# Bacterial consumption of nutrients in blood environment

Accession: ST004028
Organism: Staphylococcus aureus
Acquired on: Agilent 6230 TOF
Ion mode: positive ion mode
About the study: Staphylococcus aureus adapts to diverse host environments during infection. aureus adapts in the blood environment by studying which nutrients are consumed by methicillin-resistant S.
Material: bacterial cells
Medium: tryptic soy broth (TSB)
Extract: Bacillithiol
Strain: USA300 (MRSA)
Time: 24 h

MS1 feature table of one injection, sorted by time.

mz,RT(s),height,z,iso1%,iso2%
89.063,510,1.1e4,-,-,-
211.113,510,9.5e3,-,-,-
188.206,510,8.5e3,-,-,-
146.983,511,6.2e3,-,-,-
553.377,512,1.6e4,1,43,-
128.109,513,1.5e4,-,-,-
116.116,513,8.0e3,-,-,-
73.072,513,6.2e3,-,-,-
497.256,514,1.1e4,1,43,-
257.176,514,1.0e4,-,-,-
278.217,514,1.0e4,-,-,-
248.177,514,8.0e3,-,-,-
701.412,515,1.4e4,1,47,-
405.116,516,3.0e4,-,-,-
575.495,516,1.7e4,-,-,-
499.196,516,1.3e4,-,-,-
577.213,516,8.8e3,-,-,-
269.111,516,8.1e3,-,-,-
436.213,516,6.8e3,-,-,-
523.202,516,6.6e3,-,-,-
183.085,517,4.0e4,-,-,-
422.311,517,1.2e4,-,-,-
367.041,517,7.2e3,-,-,-
242.933,517,7.0e3,-,-,-
190.123,517,6.2e3,-,-,-
353.222,518,5.2e4,-,-,-
194.115,518,2.0e4,-,-,-
69.038,518,8.1e3,-,-,-
473.337,518,7.1e3,-,-,-
507.208,518,6.7e3,-,-,-
130.090,518,6.4e3,-,-,-
242.063,519,1.9e4,-,-,-
457.186,519,7.4e3,-,-,-
409.191,519,7.3e3,-,-,-
235.044,520,2.4e4,-,-,-
464.335,520,2.1e4,2,54,-
242.052,520,2.0e4,-,-,-
219.069,520,2.0e4,-,-,-
435.198,520,1.5e4,-,-,-
246.204,520,1.3e4,-,-,-
509.319,520,1.2e4,2,48,-
413.208,520,1.2e4,-,-,-
457.176,520,7.7e3,-,-,-
473.129,520,7.5e3,-,-,-
517.809,520,6.7e3,-,-,-
495.127,520,6.4e3,-,-,-
905.679,520,6.4e3,1,65,-
235.055,521,2.3e4,-,-,-
464.344,521,2.1e4,2,56,-
219.080,521,1.8e4,-,-,-
413.218,521,1.3e4,-,-,-
509.325,521,1.2e4,2,45,-
495.136,521,6.7e3,-,-,-
393.194,521,6.0e3,-,-,-
491.308,522,2.6e4,2,53,-
215.071,522,1.2e4,-,-,-
278.075,522,9.3e3,-,-,-
270.101,522,9.1e3,-,-,-
114.093,522,8.6e3,-,-,-
472.331,522,7.8e3,-,-,-
484.825,522,7.5e3,-,-,-
680.480,522,7.0e3,-,-,-
469.196,522,6.9e3,-,-,-
242.135,523,1.6e4,-,-,-
215.060,523,1.3e4,-,-,-
415.198,523,9.3e3,-,-,-
472.323,523,7.5e3,2,64,-
380.181,523,6.4e3,-,-,-
525.283,523,6.0e3,-,-,-
387.102,524,2.8e4,-,-,-
238.126,524,2.1e4,-,-,-
225.129,524,1.7e4,-,-,-
242.147,524,1.6e4,-,-,-
220.077,524,1.5e4,-,-,-
458.178,524,1.2e4,-,-,-
178.129,524,1.1e4,-,-,-
365.176,524,9.4e3,-,-,-
447.157,524,8.6e3,-,-,-
144.109,524,7.3e3,-,-,-
391.094,524,7.2e3,-,-,-
576.501,524,7.0e3,-,-,-
491.802,525,1.7e4,2,56,-
220.065,525,1.6e4,-,-,-
144.976,525,1.1e4,-,-,-
437.207,525,9.5e3,-,-,-
839.298,525,9.4e3,-,-,-
133.122,525,8.6e3,-,-,-
388.095,525,7.6e3,-,-,-
576.494,525,7.2e3,-,-,-
480.151,525,5.9e3,-,-,-
414.204,526,2.9e4,-,-,-
159.071,526,2.5e4,-,-,-
236.039,526,2.2e4,-,-,-
238.114,526,2.2e4,-,-,-
225.119,526,1.9e4,-,-,-
436.188,526,1.7e4,-,-,-
128.100,526,1.5e4,-,-,-
133.081,526,1.2e4,-,-,-
270.087,526,9.3e3,-,-,-
474.142,526,9.1e3,-,-,-
216.057,526,8.2e3,-,-,-
496.124,526,8.1e3,-,-,-
144.099,526,7.8e3,-,-,-
72.075,526,7.2e3,-,-,-
391.081,526,7.1e3,-,-,-
645.269,526,7.0e3,-,-,-
282.278,526,6.9e3,-,-,-
395.165,526,6.8e3,-,-,-
452.173,526,6.3e3,-,-,-
411.145,526,6.3e3,-,-,-
523.195,526,6.1e3,-,-,-
140.035,527,3.1e4,-,-,-
505.192,527,3.0e4,-,-,-
414.215,527,2.7e4,-,-,-
159.083,527,2.6e4,-,-,-
236.051,527,2.2e4,-,-,-
436.199,527,1.7e4,-,-,-
401.132,527,1.1e4,-,-,-
474.154,527,9.5e3,-,-,-
133.133,527,8.6e3,-,-,-
82.992,527,8.2e3,-,-,-
141.036,527,8.0e3,-,-,-
496.133,527,7.7e3,-,-,-
216.069,527,7.7e3,-,-,-
458.391,527,6.0e3,-,-,-
254.090,528,4.4e4,-,-,-
505.184,528,3.2e4,1,30,-
405.107,528,2.9e4,1,24,17
387.092,528,2.8e4,-,-,-
451.177,528,1.4e4,1,44,-
453.209,528,1.3e4,-,-,-
585.268,528,1.2e4,-,-,-
168.096,528,1.0e4,-,-,-
202.212,528,8.9e3,-,-,-
559.129,528,7.6e3,-,-,-
189.050,528,7.5e3,-,-,-
252.013,528,6.5e3,-,-,-
269.102,528,6.2e3,-,-,-
328.284,529,2.5e4,-,-,-
283.071,529,1.5e4,-,-,-
216.131,529,1.4e4,-,-,-
354.225,529,1.4e4,-,-,-
577.206,529,9.0e3,-,-,-
269.099,529,8.5e3,-,-,-
537.145,529,8.1e3,-,-,-
765.271,529,7.8e3,1,52,-
143.058,529,7.4e3,-,-,-
469.188,529,7.3e3,-,-,-
61.023,529,6.7e3,-,-,-
473.106,529,6.0e3,-,-,-
233.074,531,1.3e4,-,-,-
265.177,531,8.6e3,-,-,-
1061.371,531,7.1e3,1,64,-
315.166,531,6.6e3,-,-,-
108.071,531,6.3e3,-,-,-
186.218,532,2.6e4,-,-,-
279.061,532,1.5e4,-,-,-
165.105,532,1.2e4,-,-,-
440.213,532,1.0e4,-,-,-
57.014,532,1.0e4,-,-,-
281.080,532,1.0e4,-,-,-
115.079,532,9.5e3,-,-,-
256.047,532,8.5e3,-,-,-
267.089,532,8.4e3,-,-,-
430.243,532,8.3e3,-,-,-
176.008,532,7.8e3,-,-,-
401.268,532,7.3e3,-,-,-
195.113,532,7.3e3,-,-,-
898.351,532,6.2e3,-,-,-
134.111,533,5.2e4,-,-,-
299.043,533,4.4e4,-,-,-
147.107,533,2.1e4,-,-,-
178.129,533,1.7e4,-,-,-
477.206,533,1.6e4,1,28,-
217.115,533,1.2e4,-,-,-
89.054,533,1.2e4,-,-,-
599.365,533,7.9e3,-,-,-
370.220,533,7.0e3,-,-,-
329.286,533,6.8e3,-,-,-
310.200,533,6.1e3,-,-,-
112.993,533,6.1e3,-,-,-
131.111,534,5.1e4,-,-,-
516.244,534,2.8e4,-,-,-
484.255,534,2.5e4,1,37,-
123.007,534,2.4e4,-,-,-
221.032,534,2.2e4,-,-,-
338.341,534,1.2e4,-,-,-
394.352,534,1.2e4,-,-,-
515.163,534,9.6e3,-,-,-
1017.346,534,6.9e3,-,-,-
147.971,535,5.1e4,-,-,-
179.088,535,3.2e4,-,-,-
104.100,535,2.4e4,-,-,-
262.179,535,1.5e4,-,-,-
279.192,535,1.5e4,-,-,-
78.084,535,1.5e4,-,-,-
87.085,535,1.3e4,-,-,-
174.933,535,1.1e4,-,-,-
897.347,535,1.0e4,-,-,-
645.272,535,9.0e3,-,-,-
350.326,535,8.7e3,-,-,-
503.337,535,7.9e3,-,-,-
301.173,535,7.5e3,-,-,-
624.331,535,7.3e3,-,-,-
367.031,535,7.3e3,-,-,-
258.898,535,6.9e3,-,-,-
124.009,535,6.9e3,-,-,-
383.005,535,6.6e3,-,-,-
575.100,535,6.5e3,-,-,-
98.912,535,6.5e3,-,-,-
438.378,535,6.3e3,-,-,-
488.199,535,6.1e3,-,-,-
245.143,535,6.0e3,-,-,-
164.988,536,3.6e4,-,-,-
112.045,536,1.7e4,-,-,-
415.282,536,1.6e4,1,32,-
853.320,536,1.2e4,1,54,30
321.132,536,1.2e4,-,-,-
459.310,536,1.1e4,-,-,-
809.295,536,1.1e4,1,54,-
228.134,536,9.3e3,-,-,-
127.009,536,8.3e3,-,-,-
941.374,536,7.8e3,-,-,-
601.245,536,7.4e3,-,-,-
689.297,536,7.2e3,-,-,-
606.290,536,7.1e3,-,-,-
372.976,536,6.6e3,-,-,-
547.362,536,6.4e3,-,-,-
260.160,536,6.1e3,-,-,-
622.263,537,1.2e4,1,39,-
365.161,537,1.1e4,-,-,-
124.916,537,9.8e3,-,-,-
114.886,537,8.1e3,-,-,-
680.472,537,6.1e3,-,-,-
294.209,538,3.7e4,-,-,-
394.142,538,3.4e4,1,20,15
315.017,538,2.4e4,-,-,-
112.888,538,1.9e4,-,-,-
371.245,538,1.7e4,1,36,-
190.908,538,1.5e4,-,-,-
278.210,538,1.3e4,-,-,-
141.026,538,9.3e3,-,-,-
263.195,539,3.3e4,-,-,-
277.211,539,3.1e4,-,-,-
248.193,539,1.6e4,-,-,-
264.192,539,1.5e4,-,-,-
432.097,539,1.1e4,-,-,-
207.167,539,6.8e3,-,-,-
206.883,539,6.0e3,-,-,-
533.203,541,1.6e4,1,24,-
416.123,541,1.5e4,1,25,-
549.174,541,1.1e4,-,-,-
248.234,541,1.1e4,-,-,-
295.209,541,1.0e4,-,-,-
533.210,542,1.6e4,1,27,20
240.011,542,1.6e4,-,-,-
517.244,542,1.3e4,-,-,-
308.000,542,1.1e4,-,-,-
221.194,542,1.1e4,-,-,-
357.091,543,2.6e4,1,17,18
292.025,543,1.3e4,-,-,-
435.208,543,8.2e3,-,-,-
488.328,543,6.7e3,-,-,-
666.260,544,7.0e3,-,-,-
474.169,545,3.3e4,1,18,15
526.183,545,1.9e4,1,19,-
409.104,545,1.5e4,-,-,-
214.006,545,1.3e4,-,-,-
542.155,545,8.3e3,-,-,-
425.078,545,7.8e3,-,-,-
347.062,545,6.1e3,-,-,-
516.212,546,2.9e4,-,-,-
650.285,546,1.6e4,1,31,20
643.259,546,1.6e4,1,29,-
331.088,546,1.4e4,-,-,-
591.245,546,1.3e4,1,29,-
464.140,546,6.6e3,-,-,-
760.336,547,9.8e3,-,-,-
692.349,548,3.4e4,1,29,15
448.167,548,1.7e4,1,22,41
565.245,548,1.3e4,1,30,47
628.298,548,1.2e4,-,-,-
767.362,548,1.0e4,1,37,22
357.196,548,8.8e3,-,-,-
682.321,549,1.0e4,1,36,49
745.366,549,7.8e3,-,-,-
884.439,549,6.5e3,1,47,-
624.359,550,2.2e4,1,33,14
809.422,550,1.1e4,1,40,-
741.441,551,8.0e3,1,42,-
590.350,551,7.8e3,-,-,-
608.389,552,2.7e4,1,35,-
842.543,552,2.4e4,1,40,-
959.620,552,1.8e4,1,47,14
910.529,552,1.0e4,1,45,-
729.407,552,8.8e3,1,41,-
900.498,552,7.2e3,-,-,-
985.538,552,6.5e3,1,51,-
703.485,552,6.2e3,-,-,-
793.452,553,2.6e4,1,41,11
868.465,553,1.5e4,1,42,17
861.438,553,7.6e3,-,-,-
846.483,553,6.0e3,-,-,-
666.347,554,2.4e4,1,31,-
612.330,554,2.3e4,1,31,14
783.427,554,1.1e4,-,-,-
356.192,555,4.4e4,-,-,-
744.358,555,1.7e4,-,-,-
668.356,555,1.2e4,-,-,-
549.270,556,3.0e4,1,26,37
627.285,556,2.2e4,-,-,-
734.334,556,7.5e3,1,38,38
751.388,557,1.7e4,1,41,-
617.260,558,6.7e3,-,-,-
432.192,559,2.9e4,1,21,36
500.229,559,2.4e4,1,29,-
510.208,559,2.1e4,1,24,-
267.214,559,9.1e3,-,-,-
575.193,559,6.7e3,-,-,-
634.312,560,3.3e4,1,27,13
315.113,560,2.6e4,1,13,38
248.243,560,1.0e4,-,-,-
346.237,560,8.4e3,-,-,-
198.032,561,2.1e4,-,-,-
393.131,561,1.4e4,-,-,-
221.192,561,1.2e4,-,-,-
399.128,562,3.0e4,-,-,-
276.050,562,1.6e4,-,-,-
295.218,562,1.5e4,-,-,-
488.331,562,1.3e4,-,-,-
458.114,562,9.1e3,-,-,-
266.021,562,6.4e3,-,-,-
401.153,562,6.1e3,-,-,-
358.240,563,3.0e4,1,29,-
364.253,563,2.9e4,-,-,-
400.155,563,2.7e4,-,-,-
275.216,563,1.3e4,-,-,-
294.218,564,4.5e4,-,-,-
517.241,564,3.6e4,1,25,10
260.163,564,1.5e4,-,-,-
334.192,564,7.3e3,-,-,-
147.979,565,9.4e3,-,-,-
230.188,565,9.3e3,-,-,-
472.366,565,8.0e3,-,-,-
121.016,566,4.6e4,-,-,-
155.058,566,3.8e4,-,-,-
290.214,566,1.5e4,-,-,-
229.157,566,1.4e4,-,-,-
334.238,566,1.3e4,-,-,-
313.231,566,7.5e3,-,-,-
458.377,566,6.3e3,-,-,-
176.143,567,3.3e4,-,-,-
106.950,567,1.2e4,-,-,-
549.086,567,6.2e3,-,-,-
372.185,568,1.9e4,1,23,-
96.078,568,1.2e4,-,-,-
164.999,568,9.1e3,-,-,-
148.122,568,9.1e3,-,-,-
678.321,568,6.9e3,-,-,-
178.138,569,4.0e4,-,-,-
299.145,569,1.1e4,-,-,-
196.100,569,8.5e3,-,-,-
516.250,570,3.0e4,-,-,-
606.294,570,2.4e4,1,37,-
99.003,570,1.8e4,-,-,-
173.130,570,1.0e4,-,-,-
255.106,570,1.0e4,-,-,-
380.220,570,9.7e3,-,-,-
345.229,570,8.7e3,-,-,-
265.186,570,7.9e3,-,-,-
182.061,571,2.0e4,-,-,-
488.204,571,2.0e4,-,-,-
262.105,571,1.3e4,-,-,-
224.130,572,1.8e4,-,-,-
98.009,572,9.2e3,-,-,-
441.240,572,6.0e3,-,-,-
87.091,573,2.7e4,-,-,-
207.115,573,2.6e4,1,18,-
228.142,573,1.8e4,-,-,-
143.070,573,1.2e4,-,-,-
203.155,573,1.2e4,-,-,-
312.119,573,9.2e3,-,-,-
192.177,573,9.1e3,-,-,-
767.158,574,1.5e4,-,-,-
108.077,574,8.4e3,-,-,-
393.215,574,8.0e3,-,-,-
341.267,574,7.4e3,-,-,-
154.087,574,7.3e3,-,-,-
444.342,574,7.0e3,-,-,-
104.071,574,6.1e3,-,-,-
397.239,574,6.1e3,-,-,-
328.292,575,2.8e4,-,-,-
165.110,575,2.0e4,-,-,-
271.171,575,8.8e3,-,-,-
552.286,575,8.0e3,-,-,-
260.170,575,7.7e3,-,-,-
94.065,575,7.4e3,-,-,-
98.096,576,1.0e4,-,-,-
399.202,576,8.5e3,-,-,-
416.158,576,6.6e3,-,-,-
